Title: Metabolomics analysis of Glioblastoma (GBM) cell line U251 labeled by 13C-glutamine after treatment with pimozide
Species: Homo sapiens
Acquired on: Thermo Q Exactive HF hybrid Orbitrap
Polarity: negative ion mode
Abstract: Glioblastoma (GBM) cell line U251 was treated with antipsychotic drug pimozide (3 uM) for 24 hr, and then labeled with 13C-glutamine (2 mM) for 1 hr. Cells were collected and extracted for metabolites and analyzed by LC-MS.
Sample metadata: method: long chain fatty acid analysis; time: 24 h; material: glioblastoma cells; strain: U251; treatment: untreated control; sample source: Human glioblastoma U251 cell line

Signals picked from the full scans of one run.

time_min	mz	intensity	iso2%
11.26	285.244	1.4e5	-
11.26	519.149	8.7e4	-
11.26	404.151	3.0e5	-
11.26	679.310	7.5e4	-
11.26	291.160	6.5e4	-
11.27	622.374	2.8e5	-
11.27	398.291	1.9e5	-
11.27	665.293	6.7e4	-
11.27	555.273	1.7e5	-
11.27	624.349	1.6e5	-
11.27	515.265	1.1e5	-
11.27	602.395	1.0e5	-
11.27	637.362	3.3e5	-
11.27	546.283	2.0e5	-
11.27	533.288	9.3e4	-
11.28	412.096	8.5e4	-
11.28	697.232	7.4e4	-
11.28	561.271	7.3e4	-
11.28	498.355	4.3e5	5
11.28	623.345	2.8e5	-
11.28	255.590	8.5e4	-
11.28	295.228	1.8e5	-
11.28	663.026	6.6e4	-
11.28	314.167	2.2e5	-
11.28	682.394	6.2e4	-
11.29	411.094	2.5e5	-
11.29	482.290	3.5e5	-
11.29	675.475	1.7e5	-
11.29	554.290	9.6e4	-
11.29	298.037	8.1e4	-
11.29	639.364	6.6e4	-
11.29	565.050	6.1e4	-
11.30	643.034	6.1e4	-
11.30	587.347	6.7e4	-
11.31	662.410	1.3e5	-
11.31	347.108	7.6e4	-
11.31	395.292	2.1e5	-
11.31	394.175	1.3e5	-
11.31	659.343	1.3e5	-
11.31	645.325	1.2e5	-
11.31	380.159	1.2e5	-
11.31	483.293	9.5e4	-
11.31	521.333	9.0e4	-
11.31	596.297	8.5e4	-
11.31	693.032	7.1e4	-
11.31	638.366	1.6e5	-
11.31	669.019	9.1e4	-
11.31	535.348	8.3e4	-
11.31	610.314	6.7e4	-
11.31	569.023	7.3e4	-
11.31	599.019	7.1e4	-
11.32	396.147	7.4e4	-
11.32	443.386	6.9e4	-
11.32	625.033	6.4e4	-
11.32	355.249	6.4e4	-
11.32	429.370	1.1e5	-
11.32	216.854	6.2e4	-
11.32	631.021	6.1e4	-
11.32	257.212	3.3e5	-
11.32	715.039	9.0e4	-
11.32	437.025	7.7e4	-
11.32	319.228	1.3e5	-
11.32	224.998	8.0e4	-
11.32	469.030	6.7e4	-
11.32	303.026	6.1e4	-
11.33	386.292	4.2e5	-
11.33	400.307	3.0e5	-
11.33	267.158	2.2e5	-
11.33	299.096	1.4e5	-
11.33	302.099	8.5e4	-
11.33	455.014	7.6e4	-
11.33	666.479	7.3e4	-
11.33	328.098	3.8e5	-
11.33	652.462	1.0e5	-
11.33	361.117	6.1e4	-
11.33	281.173	2.1e5	-
11.33	403.282	9.0e4	-
11.33	437.291	8.6e4	-
11.33	645.037	6.6e4	-
11.33	318.070	6.3e4	-
11.33	675.375	1.5e5	-
11.33	487.019	7.3e4	-
11.33	225.186	7.2e4	-
11.33	401.311	6.4e4	-
11.33	729.434	6.4e4	-
11.33	688.412	6.4e4	-
11.34	399.348	1.8e5	-
11.34	367.249	6.6e4	-
11.34	212.660	6.6e4	-
11.34	702.391	1.3e5	-
11.34	767.408	1.2e5	-
11.34	639.403	1.9e5	-
11.34	586.660	6.9e4	-
11.34	676.381	6.3e4	-
11.34	757.335	1.7e5	-
11.34	682.404	1.3e5	-
11.35	781.422	8.7e4	-
11.35	701.026	8.0e4	-
11.35	677.376	7.4e4	-
11.35	587.015	7.2e4	-
